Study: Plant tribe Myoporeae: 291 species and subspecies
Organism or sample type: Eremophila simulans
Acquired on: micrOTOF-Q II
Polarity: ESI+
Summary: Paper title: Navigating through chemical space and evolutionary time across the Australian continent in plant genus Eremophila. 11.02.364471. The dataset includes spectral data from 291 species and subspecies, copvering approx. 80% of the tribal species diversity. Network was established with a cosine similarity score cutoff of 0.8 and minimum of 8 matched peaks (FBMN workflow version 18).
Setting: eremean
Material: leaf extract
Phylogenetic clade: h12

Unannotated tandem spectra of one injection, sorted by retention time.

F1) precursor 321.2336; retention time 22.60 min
strong (>30%): 95.0853 133.1008 135.1152
medium (5-30%): 81.0691 91.0544 105.0691 107.0851 119.0859 121.0965 145.0970 147.1183 161.1332 173.1344 207.1377 273.2226 275.2378 301.2137 303.2407

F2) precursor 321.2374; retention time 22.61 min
strong (>30%): 133.1015 303.2368
medium (5-30%): 81.0706 91.0550 93.0704 95.0869 105.0704 107.0859 119.0829 134.1027 135.1207 149.1338 161.1340 173.1326 177.1315 187.1492 195.1335 273.2246

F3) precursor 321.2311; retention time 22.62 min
strong (>30%): 105.0688 133.1005
medium (5-30%): 81.0689 95.0862 107.0862 109.1000 119.0840 121.0991 135.1177 145.1001 149.1339 159.1149 161.1354 173.1300 177.1257 187.1457 207.1403 303.2323

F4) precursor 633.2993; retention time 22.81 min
strong (>30%): 315.0890
medium (5-30%): 104.0695 133.1047 161.1518 199.1460 215.1203 217.1528 218.1692 229.2162 235.1653 253.1908 273.2062 285.2222 299.1936 301.2172 303.2305 316.0863 479.3967

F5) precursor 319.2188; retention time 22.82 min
strong (>30%): 81.0694 93.0685 105.0695 107.0865 119.0852 121.1014 131.0835 133.1020 145.1017 159.1174 185.1323 199.1515 273.2209 301.2152
medium (5-30%): 95.0843 195.1341 255.2116 283.2090

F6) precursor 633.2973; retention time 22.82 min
strong (>30%): 315.0857
medium (5-30%): 133.1013 199.1379 217.1532 235.1762 255.2164 273.2187 301.2199 316.0906
weak (<5%): 207.1716 237.1893 271.2340 302.2246 303.2293 315.1955 331.1821

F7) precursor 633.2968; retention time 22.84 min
strong (>30%): 315.0886
medium (5-30%): 133.0994 166.1206 235.1686 237.1791 301.2163 302.2217 303.2362 316.0916 317.0901 319.2325 633.2969

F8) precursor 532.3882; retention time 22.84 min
strong (>30%): 93.0709 133.1024 303.2303
medium (5-30%): 91.0677 94.0717 95.0855 135.1139 188.1663 207.1408 257.1914 285.2151 285.2592 304.2289 438.3133

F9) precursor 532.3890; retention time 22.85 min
strong (>30%): 93.0705 303.2338
medium (5-30%): 77.0364 91.0565 133.1009 135.1191 207.1422 229.1938 231.1982 257.1898 303.3270 304.2342
weak (<5%): 127.1131 134.1017 231.1566 258.2136 285.2216 455.3393

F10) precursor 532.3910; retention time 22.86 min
strong (>30%): 93.0708 303.2307
medium (5-30%): 91.0535 94.0708 133.1015 135.1152 136.1236 257.1931 285.2169 304.2344
weak (<5%): 229.2009 305.2386

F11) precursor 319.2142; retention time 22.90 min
strong (>30%): 107.0860 131.0852 133.1009 145.1003 159.1153 185.1315 199.1489 273.2200 301.2154
medium (5-30%): 93.0716 95.0851 105.0687 121.0983 147.1155 161.1320 255.2099 283.2060 302.2250

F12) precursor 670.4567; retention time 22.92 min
strong (>30%): 289.2146 301.2191 319.2267 335.2233
medium (5-30%): 133.1022 235.1862 273.2150 283.2050 290.2220 299.2053 302.2258 302.2722 303.2253 304.2569 317.2111 318.2190 320.2378 336.2250
